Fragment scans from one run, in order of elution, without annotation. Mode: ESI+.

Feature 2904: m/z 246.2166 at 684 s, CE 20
88.0788(100) | 228.1993(84)

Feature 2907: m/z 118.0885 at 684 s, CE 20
118.0901(100)

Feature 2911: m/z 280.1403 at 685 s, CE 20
98.9786(100) | 262.1338(61)

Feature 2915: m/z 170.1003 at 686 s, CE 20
83.0635(18) | 96.0717(22)
124.0912(100) | 170.0965(16)

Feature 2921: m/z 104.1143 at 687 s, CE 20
104.1097(100)

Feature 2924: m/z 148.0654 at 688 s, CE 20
84.0480(100) | 102.0582(18)

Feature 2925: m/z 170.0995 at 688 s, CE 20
83.0637(16) | 96.0712(21)
97.0787(16) | 124.0917(100)
170.0972(22)

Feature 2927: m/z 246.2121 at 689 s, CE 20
81.0738(22) | 106.0903(25)
246.2115(100)

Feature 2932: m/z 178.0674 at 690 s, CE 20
118.0889(100)

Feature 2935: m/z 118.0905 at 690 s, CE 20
118.0909(100)

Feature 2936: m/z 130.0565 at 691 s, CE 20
71.0633(100)

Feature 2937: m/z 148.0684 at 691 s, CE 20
84.0473(100) | 130.0539(23)

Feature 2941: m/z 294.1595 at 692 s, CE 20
276.1522(100)

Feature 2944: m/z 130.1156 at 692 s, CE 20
71.0634(100)

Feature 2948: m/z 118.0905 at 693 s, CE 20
72.0837(25) | 118.0904(100)

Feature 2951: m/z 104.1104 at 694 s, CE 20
104.1107(100)

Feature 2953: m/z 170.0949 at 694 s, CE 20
83.0635(16) | 96.0722(28)
109.0798(22) | 124.0909(100)
170.0974(22)

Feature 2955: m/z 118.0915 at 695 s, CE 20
118.0907(100)

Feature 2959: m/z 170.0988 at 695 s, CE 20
96.0708(32) | 109.0798(20)
124.0904(100) | 170.0974(28)

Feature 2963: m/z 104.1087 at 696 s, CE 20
104.1108(100)

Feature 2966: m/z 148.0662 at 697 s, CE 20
84.0477(100)

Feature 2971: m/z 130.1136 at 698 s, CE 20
71.0634(100)

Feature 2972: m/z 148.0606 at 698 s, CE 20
84.0475(100)

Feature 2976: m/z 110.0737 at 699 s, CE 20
82.0553(100) | 83.0639(93)

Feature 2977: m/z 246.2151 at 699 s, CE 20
88.0788(35) | 246.2111(100)

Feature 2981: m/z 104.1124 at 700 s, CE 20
104.1100(100)

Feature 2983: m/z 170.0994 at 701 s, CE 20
83.0638(23) | 96.0719(37)
97.0799(19) | 109.0799(18)
124.0909(100) | 170.0973(20)

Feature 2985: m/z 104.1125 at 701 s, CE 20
104.1103(100)

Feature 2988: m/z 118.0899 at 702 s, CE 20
118.0898(100)

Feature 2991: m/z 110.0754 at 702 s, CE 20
82.0558(100)

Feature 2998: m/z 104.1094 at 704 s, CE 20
104.1107(100)

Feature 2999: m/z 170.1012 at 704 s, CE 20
96.0718(62) | 109.0804(22)
124.0910(100)

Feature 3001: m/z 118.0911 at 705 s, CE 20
118.0902(100)

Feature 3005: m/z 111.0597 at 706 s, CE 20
82.0552(100)

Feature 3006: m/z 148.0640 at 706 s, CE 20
84.0472(100)

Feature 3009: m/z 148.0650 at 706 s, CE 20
84.0481(100)

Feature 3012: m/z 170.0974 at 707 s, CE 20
96.0718(66) | 109.0797(27)
124.0910(100) | 170.0971(42)

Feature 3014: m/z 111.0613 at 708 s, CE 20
82.0553(100) | 111.0601(74)

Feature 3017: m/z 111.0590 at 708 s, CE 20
82.0555(100) | 83.0633(82)
111.0595(84)

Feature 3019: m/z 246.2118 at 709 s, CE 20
88.0794(24) | 246.2119(100)

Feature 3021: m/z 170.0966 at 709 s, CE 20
96.0721(51) | 109.0802(33)
124.0914(100) | 170.0970(25)

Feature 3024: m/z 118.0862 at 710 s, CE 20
118.0897(100)

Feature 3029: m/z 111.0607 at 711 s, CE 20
82.0565(71) | 83.0632(100)

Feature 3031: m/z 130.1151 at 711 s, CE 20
86.1006(100)

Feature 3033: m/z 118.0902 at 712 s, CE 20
118.0904(100)

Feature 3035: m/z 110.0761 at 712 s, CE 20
82.0553(93) | 83.0637(100)

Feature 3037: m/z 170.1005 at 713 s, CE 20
96.0717(71) | 109.0795(63)
124.0912(100) | 170.0977(40)

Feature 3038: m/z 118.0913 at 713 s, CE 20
118.0907(100)

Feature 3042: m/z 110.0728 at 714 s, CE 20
82.0557(93) | 83.0635(100)

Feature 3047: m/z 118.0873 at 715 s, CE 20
118.0896(100)

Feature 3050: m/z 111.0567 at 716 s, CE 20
81.0477(100) | 83.0636(77)
111.0594(65)

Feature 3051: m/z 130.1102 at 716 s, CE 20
71.0633(100)

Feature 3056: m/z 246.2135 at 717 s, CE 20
246.2127(100)

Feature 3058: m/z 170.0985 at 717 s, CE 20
83.0635(23) | 95.0640(25)
96.0714(100) | 97.0775(24)
109.0799(38) | 124.0908(98)
170.0963(58)

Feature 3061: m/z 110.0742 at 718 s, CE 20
81.0482(78) | 82.0552(100)
83.0635(83)

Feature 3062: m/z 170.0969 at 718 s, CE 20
83.0630(25) | 95.0640(20)
96.0716(100) | 109.0799(33)
124.0913(82) | 170.0974(49)

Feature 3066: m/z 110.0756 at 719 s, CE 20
82.0560(100) | 83.0637(55)

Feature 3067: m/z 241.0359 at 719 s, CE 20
74.0265(64) | 98.9794(36)
120.0157(100) | 122.0315(50)
151.9875(49)

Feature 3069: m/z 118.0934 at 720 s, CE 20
118.0900(100)

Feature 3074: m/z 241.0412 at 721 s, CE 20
74.0085(27) | 74.0270(77)
120.0155(100) | 122.0314(39)
151.9881(58)

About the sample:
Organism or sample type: Homo sapiens
Acquired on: Bruker Impact II QqTOF
Clinical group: compensated NAFLD-related cirrhosis
Method: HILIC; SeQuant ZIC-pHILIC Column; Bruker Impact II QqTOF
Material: serum
Sample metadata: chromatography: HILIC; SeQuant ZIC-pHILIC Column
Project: Cirrhosis-related metabolomics study
